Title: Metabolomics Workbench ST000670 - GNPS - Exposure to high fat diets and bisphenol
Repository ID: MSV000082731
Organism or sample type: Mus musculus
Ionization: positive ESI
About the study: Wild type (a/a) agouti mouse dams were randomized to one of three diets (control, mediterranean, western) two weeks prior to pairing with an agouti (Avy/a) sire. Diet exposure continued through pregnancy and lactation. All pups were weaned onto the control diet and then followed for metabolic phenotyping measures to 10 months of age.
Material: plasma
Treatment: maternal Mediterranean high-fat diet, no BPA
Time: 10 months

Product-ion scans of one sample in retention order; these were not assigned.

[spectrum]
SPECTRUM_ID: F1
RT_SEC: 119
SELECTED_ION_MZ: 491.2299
peak|m/z|int
1|147.021|2
2|165.030|7
3|183.042|10
4|184.073|6
5|229.003|25
6|283.176|10
7|379.108|5
8|435.171|61
9|465.375|2
10|482.361|100
11|482.405|14
12|491.232|8

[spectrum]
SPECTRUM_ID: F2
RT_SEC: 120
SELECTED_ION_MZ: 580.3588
peak|m/z|int
1|133.086|5
2|177.111|5
3|184.073|30
4|283.174|3
5|327.202|46
6|509.404|8
7|522.355|37
8|526.431|100
9|580.361|73

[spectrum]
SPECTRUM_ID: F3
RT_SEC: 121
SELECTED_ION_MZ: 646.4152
peak|m/z|int
1|124.999|2
2|184.072|54
3|327.200|5
4|504.343|4
5|509.405|4
6|522.356|49
7|526.433|23
8|526.464|2
9|580.268|2
10|580.359|82
11|586.317|5
12|646.407|100

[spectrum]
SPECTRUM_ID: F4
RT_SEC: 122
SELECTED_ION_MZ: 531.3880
peak|m/z|int
1|124.999|1
2|184.073|15
3|185.076|4
4|328.294|1
5|473.263|1
6|493.348|8
7|511.359|43
8|529.685|1
9|531.387|100

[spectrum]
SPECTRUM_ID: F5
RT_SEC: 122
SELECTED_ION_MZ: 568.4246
peak|m/z|int
1|184.073|13
2|492.345|6
3|510.356|100
4|531.388|37

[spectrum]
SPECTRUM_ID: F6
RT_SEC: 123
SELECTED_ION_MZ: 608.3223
peak|m/z|int
1|104.107|3
2|184.074|14
3|433.207|1
4|445.199|1
5|451.219|2
6|463.212|3
7|489.228|3
8|492.277|6
9|492.346|1
10|510.354|15
11|548.306|9
12|550.378|1
13|594.311|3
14|594.376|57
15|608.322|100

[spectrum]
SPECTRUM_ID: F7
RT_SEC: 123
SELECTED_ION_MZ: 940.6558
peak|m/z|int
1|463.213|2
2|473.262|9
3|492.273|2
4|532.338|100
5|548.305|3
6|594.377|6
7|608.322|31
8|940.662|35

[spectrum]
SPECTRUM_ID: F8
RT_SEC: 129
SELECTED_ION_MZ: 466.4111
peak|m/z|int
1|89.059|2
2|133.081|6
3|133.092|4
4|151.072|6
5|239.149|24
6|333.250|5
7|356.981|4
8|421.346|10
9|459.202|5
10|459.210|2
11|459.277|2
12|459.304|95
13|459.331|3
14|466.410|100

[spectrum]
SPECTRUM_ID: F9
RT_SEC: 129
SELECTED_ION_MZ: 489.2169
peak|m/z|int
1|133.085|2
2|147.020|11
3|165.030|5
4|175.014|3
5|177.111|3
6|241.061|3
7|283.175|38
8|321.028|39
9|377.091|100
10|433.153|56
11|465.378|15
12|482.362|10
13|482.405|63
14|489.217|62

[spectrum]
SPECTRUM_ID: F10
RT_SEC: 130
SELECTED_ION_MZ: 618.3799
peak|m/z|int
1|88.112|15
2|512.203|2
3|553.255|100
4|618.378|48

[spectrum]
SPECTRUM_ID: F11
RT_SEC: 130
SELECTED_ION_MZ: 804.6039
peak|m/z|int
1|133.086|4
2|177.110|3
3|530.364|2
4|530.381|2
5|531.268|2
6|548.367|1
7|553.254|65
8|559.163|3
9|591.359|11
10|618.177|5
11|618.377|61
12|787.580|2
13|804.601|100

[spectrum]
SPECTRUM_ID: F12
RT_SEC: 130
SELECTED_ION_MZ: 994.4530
peak|m/z|int
1|377.090|9
2|433.153|22
3|489.216|61
4|506.242|24
5|548.308|3
6|553.255|22
7|591.357|16
8|618.176|3
9|618.375|21
10|618.408|3
11|787.574|4
12|802.012|3
13|804.481|3
14|804.604|100
15|865.297|6
16|921.358|3
17|977.427|5
18|994.448|19

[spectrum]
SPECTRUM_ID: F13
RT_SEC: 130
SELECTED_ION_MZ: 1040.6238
peak|m/z|int
1|377.092|9
2|433.151|14
3|489.216|32
4|492.345|3
5|506.242|8
6|508.376|6
7|509.378|5
8|510.354|100
9|553.254|22
10|591.358|3
11|618.378|7
12|804.603|26
13|865.302|4
14|921.370|2
15|977.427|4
16|994.453|12
17|1040.622|24

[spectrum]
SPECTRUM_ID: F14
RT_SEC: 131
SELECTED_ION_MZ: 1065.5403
peak|m/z|int
1|489.214|8
2|508.373|4
3|509.383|8
4|510.354|100
5|531.277|6
6|532.278|5
7|533.335|4
8|534.292|4
9|546.346|8
10|553.255|30
11|576.331|14
12|577.331|31
13|804.610|10
14|994.463|4
15|1040.630|25
16|1040.726|4
17|1041.463|6
18|1065.547|4

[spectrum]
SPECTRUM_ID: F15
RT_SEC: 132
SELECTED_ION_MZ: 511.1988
peak|m/z|int
1|104.107|1
2|184.072|7
3|185.076|2
4|313.202|1
5|331.212|1
6|377.326|1
7|378.091|1
8|415.280|1
9|422.381|2
10|435.171|1
11|455.136|31
12|473.149|2
13|491.220|1
14|491.368|2
15|493.345|3
16|509.574|1
17|511.199|100

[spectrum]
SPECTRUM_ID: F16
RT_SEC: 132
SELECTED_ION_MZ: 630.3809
peak|m/z|int
1|119.085|3
2|184.072|24
3|307.115|3
4|397.203|4
5|411.181|3
6|417.267|4
7|435.150|3
8|455.140|8
9|457.172|3
10|472.317|6
11|511.191|5
12|518.362|8
13|531.156|2
14|531.275|47
15|531.382|11
16|536.279|4
17|536.371|100
18|630.376|35

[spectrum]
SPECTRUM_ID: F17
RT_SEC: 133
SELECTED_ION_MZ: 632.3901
peak|m/z|int
1|102.128|20
2|144.121|6
3|184.071|11
4|397.206|5
5|411.181|9
6|415.251|6
7|435.160|8
8|457.179|7
9|511.196|8
10|518.359|5
11|531.270|68
12|531.355|4
13|531.380|9
14|536.370|100
15|630.341|5
16|630.379|79
17|630.502|24
18|632.395|44

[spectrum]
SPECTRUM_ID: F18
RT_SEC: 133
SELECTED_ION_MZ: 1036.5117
peak|m/z|int
1|119.086|3
2|177.111|3
3|397.201|4
4|503.305|18
5|531.273|56
6|546.354|7
7|547.270|2
8|547.357|10
9|548.299|27
10|548.359|6
11|630.380|2
12|632.397|2
13|716.551|100
14|1036.508|22

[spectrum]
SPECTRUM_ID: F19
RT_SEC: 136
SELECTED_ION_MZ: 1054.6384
peak|m/z|int
1|184.073|10
2|459.282|4
3|506.361|2
4|524.371|100
5|672.420|4
6|672.523|19
7|1054.637|18

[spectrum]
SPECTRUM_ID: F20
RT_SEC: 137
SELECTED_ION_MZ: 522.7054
peak|m/z|int
1|86.098|3
2|104.107|11
3|125.000|6
4|184.073|87
5|263.236|3
6|313.203|10
7|331.217|21
8|333.300|3
9|337.274|4
10|339.289|3
11|350.327|2
12|355.282|100
13|504.344|25
14|505.346|2

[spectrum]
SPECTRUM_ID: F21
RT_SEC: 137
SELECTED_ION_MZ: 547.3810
peak|m/z|int
1|86.098|3
2|146.981|32
3|147.985|2
4|341.306|39
5|342.309|29
6|487.280|75
7|488.284|100
8|545.605|3

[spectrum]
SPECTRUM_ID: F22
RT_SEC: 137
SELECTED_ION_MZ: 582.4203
peak|m/z|int
1|184.073|40
2|342.309|2
3|487.278|2
4|488.283|7
5|503.253|13
6|506.359|3
7|524.371|100
8|547.356|22
9|562.326|52
10|582.426|10

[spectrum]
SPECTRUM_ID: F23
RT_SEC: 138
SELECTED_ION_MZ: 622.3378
peak|m/z|int
1|184.073|43
2|447.219|2
3|488.280|4
4|503.248|7
5|506.290|4
6|506.361|4
7|524.372|100
8|547.358|9
9|562.329|23
10|582.430|12
11|622.339|47

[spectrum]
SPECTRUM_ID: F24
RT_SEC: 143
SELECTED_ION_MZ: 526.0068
peak|m/z|int
1|86.097|4
2|104.107|20
3|105.110|6
4|124.999|7
5|184.073|100
6|185.076|33
7|186.077|15
8|341.306|4
9|342.308|3
10|343.311|3
11|507.363|17
12|508.366|32

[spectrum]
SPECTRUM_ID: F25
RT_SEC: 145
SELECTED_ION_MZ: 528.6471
peak|m/z|int
1|124.999|5
2|184.073|47
3|185.076|22
4|186.077|19
5|342.309|2
6|343.310|5
7|449.290|2
8|508.364|21
9|510.375|5
10|526.375|100

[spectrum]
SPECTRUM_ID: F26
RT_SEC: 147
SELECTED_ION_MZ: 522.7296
peak|m/z|int
1|86.095|2
2|104.107|15
3|125.000|7
4|184.073|100
5|258.109|4
6|339.284|5
7|504.347|18
8|506.362|13

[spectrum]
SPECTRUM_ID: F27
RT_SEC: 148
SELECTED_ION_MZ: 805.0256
peak|m/z|int
1|104.107|10
2|184.073|2
3|341.304|2
4|470.299|2
5|506.358|9
6|507.365|2
7|509.371|4
8|524.370|5
9|525.373|2
10|527.378|23
11|528.375|1
12|529.382|10
13|538.386|3
14|543.344|7
15|543.847|3
16|562.318|3
17|583.212|2
18|805.028|100

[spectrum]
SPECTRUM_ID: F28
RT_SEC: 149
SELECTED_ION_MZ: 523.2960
peak|m/z|int
1|104.106|16
2|124.999|3
3|184.073|100
4|185.075|5
5|258.107|3
6|341.308|4
7|403.212|3
8|505.349|10
9|506.360|40

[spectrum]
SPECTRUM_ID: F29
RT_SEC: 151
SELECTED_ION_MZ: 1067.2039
peak|m/z|int
1|104.107|1
2|524.371|3
3|538.385|2
4|543.346|6
5|543.846|2
6|546.353|1
7|805.026|1
8|805.530|2
9|982.588|1
10|1047.735|4
11|1048.737|2
12|1058.723|44
13|1059.224|59
14|1067.214|100

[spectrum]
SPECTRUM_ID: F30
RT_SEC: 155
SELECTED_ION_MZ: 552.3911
peak|m/z|int
1|104.107|2
2|125.000|2
3|184.073|28
4|185.076|4
5|186.077|3
6|367.317|1
7|532.376|9
8|534.382|6
9|550.386|54
10|550.633|1
11|552.393|100

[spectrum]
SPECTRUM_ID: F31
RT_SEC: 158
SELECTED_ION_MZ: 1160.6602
peak|m/z|int
1|524.372|100
2|695.357|11
3|1160.670|15

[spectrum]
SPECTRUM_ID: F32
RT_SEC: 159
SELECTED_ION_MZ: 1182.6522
peak|m/z|int
1|487.281|5
2|524.371|37
3|546.354|100
4|1160.670|7
5|1182.652|53

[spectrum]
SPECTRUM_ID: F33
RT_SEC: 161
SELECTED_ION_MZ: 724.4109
peak|m/z|int
1|88.076|1
2|88.113|18
3|581.241|1
4|637.304|2
5|659.288|26
6|722.095|1
7|724.410|100

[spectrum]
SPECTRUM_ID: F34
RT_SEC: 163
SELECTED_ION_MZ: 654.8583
peak|m/z|int
1|337.023|6
2|393.086|5
3|469.116|3
4|525.180|16
5|526.183|9
6|581.242|57
7|582.245|40
8|637.304|79
9|638.307|100

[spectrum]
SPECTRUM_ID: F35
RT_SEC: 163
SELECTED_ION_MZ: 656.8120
peak|m/z|int
1|337.023|12
2|338.026|3
3|393.085|11
4|394.088|5
5|469.117|6
6|470.120|5
7|525.177|26
8|526.182|26
9|527.183|7
10|581.241|58
11|582.245|77
12|583.247|36
13|584.251|12
14|637.303|48
15|638.307|48
16|639.310|100
17|640.314|36
18|654.329|5

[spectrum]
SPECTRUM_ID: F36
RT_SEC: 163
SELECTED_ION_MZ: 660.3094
peak|m/z|int
1|337.021|8
2|339.028|5
3|394.092|5
4|395.092|5
5|525.181|12
6|526.187|14
7|527.186|20
8|528.192|6
9|581.244|38
10|582.245|25
11|583.248|75
12|584.253|23
13|637.303|46
14|638.308|20
15|639.310|100
16|640.313|44
17|656.336|6
18|657.338|6

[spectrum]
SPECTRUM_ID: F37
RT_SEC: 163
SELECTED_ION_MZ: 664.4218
peak|m/z|int
1|184.072|12
2|581.236|3
3|582.244|3
4|583.248|3
5|637.299|4
6|639.313|5
7|640.310|3
8|659.282|8
9|660.288|100
10|664.415|45

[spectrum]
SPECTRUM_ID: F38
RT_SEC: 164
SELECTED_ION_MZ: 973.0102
peak|m/z|int
1|581.242|14
2|582.245|5
3|637.305|100
4|638.309|42
5|639.311|4
6|654.331|21
7|655.335|11

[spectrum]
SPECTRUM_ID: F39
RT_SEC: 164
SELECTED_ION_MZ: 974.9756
peak|m/z|int
1|525.180|3
2|581.239|20
3|582.245|8
4|637.304|100
5|638.308|44
6|639.311|5
7|654.331|11
8|655.331|5
9|659.287|25
10|660.289|6
11|972.480|5
12|972.986|12
13|974.963|3

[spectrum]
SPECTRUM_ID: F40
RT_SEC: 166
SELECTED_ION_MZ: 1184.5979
peak|m/z|int
1|119.085|2
2|337.023|2
3|393.086|2
4|397.200|5
5|411.180|2
6|525.180|8
7|531.274|100
8|548.299|6
9|581.242|24
10|637.305|35
11|654.332|8
12|1184.600|52

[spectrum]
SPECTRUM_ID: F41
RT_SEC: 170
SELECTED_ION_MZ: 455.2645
peak|m/z|int
1|263.130|3
2|321.211|10
3|339.220|100
4|353.245|2
5|357.230|14
6|379.312|3
7|381.269|7
8|395.248|27
9|397.202|21
10|397.250|6
11|397.300|3
12|455.271|70

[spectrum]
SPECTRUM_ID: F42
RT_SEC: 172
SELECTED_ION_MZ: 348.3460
peak|m/z|int
1|98.985|5
2|113.062|4
3|138.012|4
4|161.048|3
5|172.141|2
6|191.185|3
7|195.016|9
8|237.039|3
9|239.241|3
10|292.984|5
11|313.241|4
12|313.273|17
13|331.275|12
14|339.208|8
15|339.241|13
16|339.287|100
17|339.311|11
18|348.348|53

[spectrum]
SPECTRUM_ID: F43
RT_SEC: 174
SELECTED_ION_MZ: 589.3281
peak|m/z|int
1|59.062|34
2|184.073|2
3|510.392|56
4|589.326|100

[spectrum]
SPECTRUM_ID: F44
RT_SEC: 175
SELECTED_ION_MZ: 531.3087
peak|m/z|int
1|119.085|100
2|133.064|20
3|135.079|3
4|235.147|4
5|237.162|2
6|243.102|3
7|263.127|16
8|294.316|6
9|307.117|8
10|312.327|3
11|379.282|7
12|397.201|22
13|411.180|14
14|466.328|17

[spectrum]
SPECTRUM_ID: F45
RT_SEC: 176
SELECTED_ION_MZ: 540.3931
peak|m/z|int
1|184.073|22
2|520.374|11
3|522.382|3
4|538.385|100
5|540.392|38

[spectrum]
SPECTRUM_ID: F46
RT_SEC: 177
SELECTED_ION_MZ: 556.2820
peak|m/z|int
1|131.084|2
2|159.080|18
3|175.016|3
4|184.073|16
5|185.077|3
6|231.077|2
7|483.193|6
8|521.378|10
9|538.386|4
10|539.256|63
11|539.389|100
12|556.277|6

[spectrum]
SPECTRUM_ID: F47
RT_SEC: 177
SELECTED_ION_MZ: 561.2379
peak|m/z|int
1|146.980|2
2|159.081|13
3|175.015|5
4|184.072|3
5|185.077|2
6|231.080|4
7|253.117|3
8|371.229|4
9|373.100|4
10|483.193|10
11|501.292|4
12|502.298|14
13|521.374|6
14|539.256|81
15|539.390|74
16|556.272|5
17|556.451|6
18|561.237|100

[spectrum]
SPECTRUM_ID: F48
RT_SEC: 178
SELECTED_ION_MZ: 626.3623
peak|m/z|int
1|88.113|20
2|159.083|3
3|253.126|2
4|455.138|9
5|473.136|2
6|506.298|2
7|537.283|3
8|539.258|11
9|539.388|12
10|539.417|3
11|561.236|24
12|561.372|11
13|562.498|1
14|566.314|2
15|597.218|4
16|597.308|68
17|597.451|16
18|626.360|100

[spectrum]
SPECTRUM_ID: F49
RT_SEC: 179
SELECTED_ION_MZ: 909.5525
peak|m/z|int
1|379.282|23
2|553.256|100
3|617.177|4
4|664.458|3
5|909.549|12

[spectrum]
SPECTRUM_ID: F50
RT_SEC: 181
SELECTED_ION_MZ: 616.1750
peak|m/z|int
1|151.074|2
2|417.372|13
3|441.368|1
4|482.380|2
5|498.156|2
6|539.257|1
7|557.165|12
8|557.382|4
9|584.310|2
10|593.408|1
11|599.450|1
12|610.187|1
13|610.312|1
14|610.354|1
15|610.430|16
16|610.513|1
17|614.258|1
18|616.178|100

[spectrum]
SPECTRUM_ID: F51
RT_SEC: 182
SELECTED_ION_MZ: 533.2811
peak|m/z|int
1|119.085|28
2|120.089|16
3|133.065|5
4|149.024|3
5|184.074|30
6|237.165|3
7|283.181|3
8|313.273|5
9|391.281|8
10|397.205|2
11|398.205|4
12|399.209|4
13|478.329|14
14|496.341|100
15|496.420|5
16|533.280|61

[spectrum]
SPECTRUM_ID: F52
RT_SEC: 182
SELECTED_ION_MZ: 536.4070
peak|m/z|int
1|184.072|11
2|243.110|3
3|263.132|7
4|264.129|5
5|265.134|4
6|299.067|10
7|308.119|4
8|309.128|3
9|391.291|3
10|399.209|17
11|413.188|6
12|478.340|4
13|496.338|100
14|496.430|10
15|533.258|11
16|533.286|100
17|533.333|5
18|536.404|90

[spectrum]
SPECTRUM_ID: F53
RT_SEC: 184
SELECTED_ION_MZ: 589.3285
peak|m/z|int
1|59.063|47
2|553.256|5
3|554.258|12
4|569.230|31
5|569.328|1
6|587.440|2
7|589.327|100

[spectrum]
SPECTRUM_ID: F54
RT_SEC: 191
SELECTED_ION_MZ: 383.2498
peak|m/z|int
1|323.224|8
2|341.236|44
3|359.246|31
4|367.280|100
5|369.287|52

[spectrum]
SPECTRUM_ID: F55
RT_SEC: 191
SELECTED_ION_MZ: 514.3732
peak|m/z|int
1|153.088|7
2|185.126|6
3|301.081|7
4|341.236|100
5|355.250|4
6|359.247|83
7|364.253|7
8|367.281|79
9|369.286|45
10|369.308|7
11|377.252|10
12|383.257|59
13|383.326|52
14|383.373|6
15|394.309|6
16|401.292|10
17|472.287|7
18|514.370|18

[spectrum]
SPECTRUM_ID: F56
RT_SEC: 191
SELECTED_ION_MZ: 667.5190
peak|m/z|int
1|199.018|3
2|309.208|3
3|323.227|2
4|327.219|9
5|341.235|14
6|345.230|8
7|359.248|9
8|367.286|3
9|383.248|2
10|401.273|2
11|453.366|5
12|607.498|18
13|625.514|4
14|629.400|100
15|629.472|4
16|667.517|71

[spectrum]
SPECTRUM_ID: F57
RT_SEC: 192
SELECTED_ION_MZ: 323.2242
peak|m/z|int
1|56.967|97
2|56.973|97
3|71.951|55
4|110.987|68
5|231.109|98
6|240.101|100

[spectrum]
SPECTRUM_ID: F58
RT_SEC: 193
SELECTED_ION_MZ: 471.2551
peak|m/z|int
1|301.148|4
2|327.220|26
3|341.236|56
4|345.231|24
5|359.249|51
6|368.277|6
7|368.290|10
8|383.247|15
9|383.284|9
10|391.285|3
11|401.259|9
12|401.295|8
13|413.266|33
14|443.203|5
15|443.269|33
16|443.334|8
17|443.355|7
18|471.255|100

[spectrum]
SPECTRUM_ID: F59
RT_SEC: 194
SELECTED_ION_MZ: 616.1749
peak|m/z|int
1|203.142|4
2|219.174|100
3|574.384|3
4|580.374|4
5|597.402|30
6|616.177|14

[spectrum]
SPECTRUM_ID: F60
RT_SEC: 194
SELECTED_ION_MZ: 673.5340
peak|m/z|int
1|219.174|35
2|315.226|3
3|328.202|3
4|329.243|100
5|367.285|15
6|389.267|3
7|515.316|2
8|557.162|16
9|580.384|2
10|597.400|42
11|614.182|3
12|616.177|59
13|616.344|13
14|616.453|5
15|631.522|2
16|673.535|44

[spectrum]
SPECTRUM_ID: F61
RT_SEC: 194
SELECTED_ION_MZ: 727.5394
peak|m/z|int
1|219.175|3
2|327.220|6
3|329.242|36
4|341.236|5
5|345.231|5
6|359.246|3
7|367.282|3
8|383.248|6
9|389.264|2
10|401.260|3
11|443.269|19
12|597.397|7
13|607.499|12
14|616.174|11
15|667.518|100
16|673.540|14
17|727.540|8

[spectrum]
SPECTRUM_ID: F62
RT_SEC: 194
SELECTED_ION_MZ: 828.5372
peak|m/z|int
1|184.072|11
2|327.222|8
3|329.244|8
4|341.235|5
5|345.232|11
6|359.249|5
7|367.280|2
8|383.250|6
9|401.254|3
10|443.267|19
11|607.496|10
12|616.179|5
13|667.515|100
14|673.539|7
15|685.530|3
16|727.543|6
17|727.578|3
18|828.539|79

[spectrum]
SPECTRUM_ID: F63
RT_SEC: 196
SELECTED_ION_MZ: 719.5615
peak|m/z|int
1|184.073|3
2|413.268|3
3|602.352|4
4|618.182|8
5|618.331|91
6|618.480|3
7|659.285|2
8|677.294|4
9|719.562|100

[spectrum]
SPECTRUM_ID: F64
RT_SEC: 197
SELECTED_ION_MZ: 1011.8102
peak|m/z|int
1|327.219|2
2|401.258|2
3|618.330|5
4|635.499|2
5|653.502|3
6|659.282|2
7|667.519|91
8|668.515|2
9|677.293|2
10|685.530|4
11|719.347|5
12|719.560|31
13|727.543|11
14|951.793|7
15|1008.573|2
16|1011.811|100

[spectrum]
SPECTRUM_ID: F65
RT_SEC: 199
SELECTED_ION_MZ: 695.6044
peak|m/z|int
1|59.062|2
2|350.305|5
3|351.309|100
4|580.538|7
5|654.181|2
6|695.601|26

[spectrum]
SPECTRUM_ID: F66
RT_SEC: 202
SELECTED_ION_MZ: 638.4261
peak|m/z|int
1|59.063|6
2|327.213|2
3|341.236|5
4|345.232|4
5|353.188|2
6|354.188|5
7|359.242|4
8|383.247|2
9|383.263|2
10|443.265|7
11|443.293|2
12|485.357|6
13|503.370|100
14|582.292|7
15|638.430|22

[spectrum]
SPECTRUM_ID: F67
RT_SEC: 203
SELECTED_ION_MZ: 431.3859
peak|m/z|int
1|149.023|100
2|167.034|14
3|181.056|2
4|209.083|2
5|279.159|4
6|391.285|19
7|431.388|6

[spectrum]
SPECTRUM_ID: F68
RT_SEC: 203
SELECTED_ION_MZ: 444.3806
peak|m/z|int
1|59.063|35
2|149.023|85
3|167.035|22
4|209.081|11
5|279.158|19
6|315.971|4
7|391.285|97
8|431.314|5
9|431.379|11
10|436.339|100
11|436.386|7
12|444.376|17

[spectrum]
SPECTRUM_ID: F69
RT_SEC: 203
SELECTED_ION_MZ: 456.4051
peak|m/z|int
1|85.030|2
2|149.022|10
3|167.035|2
4|191.069|7
5|279.165|21
6|342.242|3
7|391.283|85
8|397.330|14
9|436.342|93
10|436.380|11
11|444.327|5
12|444.379|34
13|444.394|7
14|456.404|100

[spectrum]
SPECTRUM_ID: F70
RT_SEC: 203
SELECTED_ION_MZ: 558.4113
peak|m/z|int
1|184.073|37
2|369.337|3
3|499.337|2
4|534.389|15
5|552.403|100
6|558.412|7

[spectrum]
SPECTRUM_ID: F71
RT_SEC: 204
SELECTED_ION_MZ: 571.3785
peak|m/z|int
1|184.073|9
2|369.337|3
3|455.314|2
4|499.338|9
5|534.392|17
6|552.402|100
7|558.412|21

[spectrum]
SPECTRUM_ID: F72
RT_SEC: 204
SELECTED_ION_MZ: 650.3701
peak|m/z|int
1|369.338|4
2|515.309|61
3|574.384|100
4|590.354|3
5|650.371|29

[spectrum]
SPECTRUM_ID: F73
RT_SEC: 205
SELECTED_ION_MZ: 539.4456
peak|m/z|int
1|59.062|23
2|181.122|8
3|184.072|17
4|185.077|14
5|189.094|5
6|386.406|4
7|403.381|14
8|417.368|8
9|433.352|6
10|445.358|10
11|460.380|19
12|463.372|54
13|478.370|11
14|478.388|62
15|526.338|4
16|526.375|100
17|526.446|53
18|539.446|24

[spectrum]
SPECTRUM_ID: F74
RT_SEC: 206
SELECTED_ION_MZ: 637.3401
peak|m/z|int
1|165.030|2
2|177.090|4
3|184.071|6
4|353.188|9
5|395.350|2
6|415.251|4
7|526.375|3
8|541.332|21
9|560.409|7
10|578.416|100
11|581.282|11
12|600.399|52
13|600.457|18
14|600.516|2
15|637.341|67
